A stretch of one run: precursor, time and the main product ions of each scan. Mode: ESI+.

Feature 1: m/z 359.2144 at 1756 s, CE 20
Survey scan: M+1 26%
质荷比;相对强度
48.9268;38
112.9891;100
126.8398;38
142.0397;38
248.9664;38
272.2478;38
300.7662;38
304.2104;38

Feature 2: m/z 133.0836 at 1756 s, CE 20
质荷比;相对强度
42.6349;100
48.4618;100
62.1732;100
69.4038;100
82.8489;100
115.9805;100

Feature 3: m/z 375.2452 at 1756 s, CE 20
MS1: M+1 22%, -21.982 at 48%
质荷比;相对强度
64.0272;4
95.0474;23
116.0753;4
116.0922;4
168.0212;4
206.9903;18
234.9487;13
284.2656;24
328.8266;12
375.2443;100

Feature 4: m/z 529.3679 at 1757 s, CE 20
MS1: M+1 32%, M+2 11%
质荷比;相对强度
114.0287;21
129.1693;21
205.7706;21
217.0521;21
303.8405;21
321.7570;21
331.2189;100
350.3851;21
372.9617;21
428.9501;81

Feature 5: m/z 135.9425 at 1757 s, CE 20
质荷比;相对强度
40.1268;100
44.0254;100
46.4181;100
48.1472;100
58.7877;100
94.9812;100
120.8254;100
126.8823;100
127.1799;100

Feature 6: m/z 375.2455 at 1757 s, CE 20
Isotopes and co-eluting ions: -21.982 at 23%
质荷比;相对强度
63.0787;4
67.9217;4
100.0326;4
172.0710;4
246.8944;22
253.7557;4
331.3568;4
375.2437;100

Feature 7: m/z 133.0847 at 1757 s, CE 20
质荷比;相对强度
41.0913;100
50.1214;100
75.3365;100
89.6555;100
92.1973;100
127.4743;100

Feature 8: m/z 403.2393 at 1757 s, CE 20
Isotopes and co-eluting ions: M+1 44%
质荷比;相对强度
80.0799;30
136.8874;30
149.1549;30
159.9906;30
163.8600;100
189.2345;30
205.0228;30
278.1246;53
310.0748;30
324.7694;30

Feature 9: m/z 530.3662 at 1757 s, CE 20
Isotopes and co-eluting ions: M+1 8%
质荷比;相对强度
40.9041;19
91.0524;94
111.9936;19
165.0862;100
236.1071;19
302.3137;19
312.1123;19
353.2860;19
366.8615;19
485.3364;56

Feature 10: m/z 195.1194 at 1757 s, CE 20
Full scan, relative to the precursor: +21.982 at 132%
质荷比;相对强度
53.0387;77
118.9200;100
121.8937;13

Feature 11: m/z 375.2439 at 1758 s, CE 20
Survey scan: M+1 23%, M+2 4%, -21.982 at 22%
质荷比;相对强度
53.9760;5
80.8949;5
123.9114;5
157.0776;5
199.7749;5
235.7981;5
254.3018;5
277.0640;5
328.9127;15
375.2428;100

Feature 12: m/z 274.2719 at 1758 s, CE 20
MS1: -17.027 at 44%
质荷比;相对强度
41.0369;100
82.9205;17
106.0827;37
114.9814;19
172.0937;17
200.8204;17
220.8845;56
225.1520;17
230.8812;19
258.0198;17

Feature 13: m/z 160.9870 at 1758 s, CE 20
质荷比;相对强度
44.0441;17
44.3848;17
48.1210;17
56.9418;100
60.2744;17
78.7800;17
81.3905;17
82.7460;17
92.3543;17
136.9425;19

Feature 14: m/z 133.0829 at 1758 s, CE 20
质荷比;相对强度
62.9227;100
67.0232;100
82.9792;100
83.0064;100
120.0784;100

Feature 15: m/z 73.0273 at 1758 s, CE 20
质荷比;相对强度
46.1102;11
55.9334;100
56.9336;45
67.5492;11
69.6003;11

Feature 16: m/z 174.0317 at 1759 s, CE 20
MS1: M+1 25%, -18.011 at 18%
质荷比;相对强度
58.9324;14
72.9347;100
123.8537;14
147.8525;14
156.9558;78

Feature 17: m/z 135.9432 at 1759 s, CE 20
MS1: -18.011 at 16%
质荷比;相对强度
51.2965;100
54.3740;100
55.3507;100
55.9804;100
64.3697;100
65.7018;100
70.1285;100
87.3285;100
95.7072;100
125.3713;100

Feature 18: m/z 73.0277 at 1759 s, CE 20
质荷比;相对强度
56.9407;100

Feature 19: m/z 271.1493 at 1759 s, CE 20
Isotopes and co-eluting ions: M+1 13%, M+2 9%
质荷比;相对强度
56.9666;83
80.9474;62
118.9101;17
127.0080;17
150.9417;100
174.1389;17
181.9165;91
186.9405;75
194.9588;64
213.0945;19

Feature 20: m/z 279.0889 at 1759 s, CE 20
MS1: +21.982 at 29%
质荷比;相对强度
84.9463;31
84.9582;39
100.9653;28
114.9836;26
117.9322;100
135.9459;33
136.9515;26
176.9798;37
188.8368;41
205.0121;29

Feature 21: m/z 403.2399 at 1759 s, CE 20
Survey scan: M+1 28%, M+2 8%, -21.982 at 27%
质荷比;相对强度
54.0500;23
61.0567;23
112.1200;23
134.0046;23
136.1088;23
185.8617;23
223.8474;23
233.8184;23
252.7902;23
403.2405;100

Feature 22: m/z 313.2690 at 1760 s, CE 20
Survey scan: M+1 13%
质荷比;相对强度
45.0324;29
57.0675;100
63.8927;13
132.8409;13
152.1179;13
171.0787;13
202.8568;13
227.2322;13
232.7381;13
239.1210;13

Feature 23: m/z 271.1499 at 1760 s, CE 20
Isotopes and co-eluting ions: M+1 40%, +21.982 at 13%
质荷比;相对强度
44.0117;91
53.0376;44
55.9322;35
56.9424;37
73.0392;16
120.9515;100
140.1133;75
169.9928;60
178.9045;60
254.2511;72

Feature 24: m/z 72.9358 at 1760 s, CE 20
质荷比;相对强度
48.1472;100
48.2847;100
64.9397;100
70.2338;100
70.9575;100

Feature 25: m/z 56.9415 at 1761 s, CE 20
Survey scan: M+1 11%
质荷比;相对强度
40.9664;100
42.2530;100
49.7371;100
51.9538;100

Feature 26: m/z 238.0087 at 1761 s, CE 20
质荷比;相对强度
45.0330;100
50.0168;6
55.9334;15
57.9376;6
58.0046;6
86.9760;26
136.1344;6
140.9330;6
176.7913;6
179.0811;34

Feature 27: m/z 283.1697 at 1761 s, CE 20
质荷比;相对强度
44.5127;8
45.0326;100
49.1381;8
69.0308;42
69.0693;45
71.0858;51
97.0632;51
132.0019;34
211.1331;32
241.1163;30

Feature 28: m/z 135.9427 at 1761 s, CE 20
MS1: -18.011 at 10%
质荷比;相对强度
40.7695;100
87.2081;100
109.5750;100

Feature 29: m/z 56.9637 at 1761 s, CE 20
质荷比;相对强度
42.7335;100
47.4193;100
54.9166;100
55.3799;100

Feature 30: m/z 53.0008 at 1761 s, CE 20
质荷比;相对强度
42.5037;100
45.9683;100

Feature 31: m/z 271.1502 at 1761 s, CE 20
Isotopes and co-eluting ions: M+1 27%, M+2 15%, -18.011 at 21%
质荷比;相对强度
40.0253;17
45.0330;100
120.8792;94
125.9440;96
142.0885;17
155.9021;53
170.0589;55
209.9586;75
212.0031;49
254.2472;77

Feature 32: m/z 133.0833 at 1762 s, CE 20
质荷比;相对强度
45.7374;100
45.9140;100
50.7285;100
52.8846;100
54.3740;100
55.5017;100
112.7633;100
113.8542;100
116.5669;100
128.8301;100

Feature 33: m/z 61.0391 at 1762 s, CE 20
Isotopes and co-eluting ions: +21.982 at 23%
质荷比;相对强度
49.9957;100

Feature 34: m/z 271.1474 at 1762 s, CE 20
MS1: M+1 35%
质荷比;相对强度
40.0402;17
50.9100;17
53.0127;17
53.0378;89
56.0063;17
129.0555;72
148.9707;17
174.9852;39
201.9196;78
254.2418;100

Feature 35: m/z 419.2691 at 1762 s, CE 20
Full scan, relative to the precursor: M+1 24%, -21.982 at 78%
质荷比;相对强度
77.0817;11
107.0982;11
110.8919;11
135.0236;11
184.2368;11
222.7529;11
222.9805;11
269.1021;13
393.7623;39
419.2699;100

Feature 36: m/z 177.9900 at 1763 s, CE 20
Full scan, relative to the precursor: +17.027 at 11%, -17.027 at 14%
质荷比;相对强度
45.9875;36
56.9629;100
73.7299;36
122.1906;36
170.3805;36

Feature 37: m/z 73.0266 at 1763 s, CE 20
质荷比;相对强度
55.9346;100
62.8903;22

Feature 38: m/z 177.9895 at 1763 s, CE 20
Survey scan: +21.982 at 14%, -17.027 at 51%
质荷比;相对强度
41.3961;18
44.5274;18
51.2707;18
52.1080;18
55.9320;100
58.3715;18
68.3252;18
93.6031;18
97.9995;18
141.4970;18

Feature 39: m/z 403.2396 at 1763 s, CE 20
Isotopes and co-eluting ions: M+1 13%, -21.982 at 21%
质荷比;相对强度
75.9051;12
128.9711;63
151.9900;12
170.9019;12
199.2111;12
370.3195;12
384.1107;12
397.0068;12
403.2362;100

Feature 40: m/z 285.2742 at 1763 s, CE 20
质荷比;相对强度
45.0331;85
56.9412;31
63.0325;14
64.9219;14
68.0889;14
82.0723;42
85.0493;14
131.1669;14
159.0260;95
241.0871;100

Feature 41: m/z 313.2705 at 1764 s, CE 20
质荷比;相对强度
44.0551;15
68.8915;15
85.1027;100
119.1536;15
121.0020;60
151.9211;32
183.9084;48
215.7758;15
246.8925;15
272.8705;15

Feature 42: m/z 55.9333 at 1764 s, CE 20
质荷比;相对强度
49.7792;7
53.7615;6
55.9328;100

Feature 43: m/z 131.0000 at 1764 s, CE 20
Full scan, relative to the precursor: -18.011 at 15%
质荷比;相对强度
43.2943;20
44.2237;20
49.5975;20
70.9802;100
92.6808;20
105.9174;20
113.3416;20
118.1982;20
121.9457;20
123.6736;20

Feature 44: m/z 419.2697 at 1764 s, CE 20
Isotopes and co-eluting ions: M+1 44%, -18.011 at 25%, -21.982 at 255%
质荷比;相对强度
79.9787;10
92.0615;10
130.9546;10
165.0962;10
186.9475;10
198.2140;10
231.1392;10
298.8720;33
359.2156;85
419.2702;100

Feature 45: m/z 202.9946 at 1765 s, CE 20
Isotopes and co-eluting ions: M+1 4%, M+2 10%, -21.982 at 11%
质荷比;相对强度
40.7214;100
42.0448;100
43.6030;100
46.3581;100
59.0857;100
75.7627;100
76.2560;100
88.6613;100
96.5084;100
100.4481;100

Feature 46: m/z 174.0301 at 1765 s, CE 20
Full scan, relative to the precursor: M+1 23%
质荷比;相对强度
44.2258;100
51.8541;100
57.3219;100
62.8267;100
67.2601;100
71.0528;100
72.5150;100
73.8677;100
100.6404;100
109.8351;100

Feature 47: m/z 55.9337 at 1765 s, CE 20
质荷比;相对强度
42.7479;6
55.9334;100

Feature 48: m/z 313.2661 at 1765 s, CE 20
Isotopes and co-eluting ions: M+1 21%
质荷比;相对强度
46.0357;68
47.9816;14
55.0040;14
56.9726;14
82.8690;14
86.1033;52
112.9971;14
143.0531;14
158.9983;100
207.2365;14

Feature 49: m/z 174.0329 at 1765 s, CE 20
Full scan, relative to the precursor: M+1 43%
质荷比;相对强度
45.7013;90
45.8693;90
47.3219;90
57.3052;90
66.5710;90
84.5052;90
90.4788;90
124.0094;90
142.5197;90
143.7645;100

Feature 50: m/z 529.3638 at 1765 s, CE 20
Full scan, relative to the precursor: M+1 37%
质荷比;相对强度
45.0373;100
71.0847;92
240.9427;64
328.8382;15
358.1475;15
371.2032;16
403.2229;41
457.9539;15
495.1151;15
509.2101;15

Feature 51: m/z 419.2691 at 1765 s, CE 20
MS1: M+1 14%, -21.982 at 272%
质荷比;相对强度
52.9990;100
60.9707;18
121.0068;18
160.0820;18
256.2002;18
271.9156;43
300.9325;18
351.9874;18
360.4057;18
383.9874;18

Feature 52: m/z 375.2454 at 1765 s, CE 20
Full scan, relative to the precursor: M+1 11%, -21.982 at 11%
质荷比;相对强度
43.0535;20
71.9819;3
114.9974;3
170.8362;3
172.0793;3
177.1384;3
199.1285;14
224.8078;3
249.1051;5
375.2432;100

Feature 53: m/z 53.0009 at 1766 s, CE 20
质荷比;相对强度
42.7993;100

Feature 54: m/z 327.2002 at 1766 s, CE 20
质荷比;相对强度
45.0322;100
91.1018;6
100.9512;22
127.0665;6
151.9783;6
174.0062;6
177.8294;6
209.9624;16
226.9646;7
237.9028;20

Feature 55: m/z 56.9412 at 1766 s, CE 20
质荷比;相对强度
40.2374;100
40.5510;100

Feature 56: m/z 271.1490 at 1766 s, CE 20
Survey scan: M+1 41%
质荷比;相对强度
63.9203;20
71.9806;22
100.0732;80
128.9300;20
151.9977;20
155.1766;20
241.1425;20
254.2418;100

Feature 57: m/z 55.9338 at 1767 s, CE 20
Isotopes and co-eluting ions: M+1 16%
质荷比;相对强度
44.3513;3
55.9334;100

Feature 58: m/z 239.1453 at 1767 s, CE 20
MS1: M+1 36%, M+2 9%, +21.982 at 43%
质荷比;相对强度
43.0175;35
45.0326;100
183.1166;27
188.1313;6

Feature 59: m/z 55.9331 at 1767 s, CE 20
质荷比;相对强度
40.1039;22
41.7021;22
55.9340;100

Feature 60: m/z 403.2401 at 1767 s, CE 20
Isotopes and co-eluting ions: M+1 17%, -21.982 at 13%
质荷比;相对强度
114.1462;15
133.0639;68
151.9435;15
186.0160;15
225.7893;15
265.9158;15
289.8574;100
306.3662;15

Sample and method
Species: Homo sapiens
Acquired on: Bruker TIMS tof MS
Study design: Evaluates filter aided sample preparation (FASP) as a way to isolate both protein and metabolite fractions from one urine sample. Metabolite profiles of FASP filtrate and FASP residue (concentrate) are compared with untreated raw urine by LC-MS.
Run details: extract: FASP filtrate; material: urine; sample source: Urine; chromatography: Reversed phase; Bruker Intensity Solo 1.8 C18-2 (2.1 × 100 mm 1.8 μm 90 Å)
Project: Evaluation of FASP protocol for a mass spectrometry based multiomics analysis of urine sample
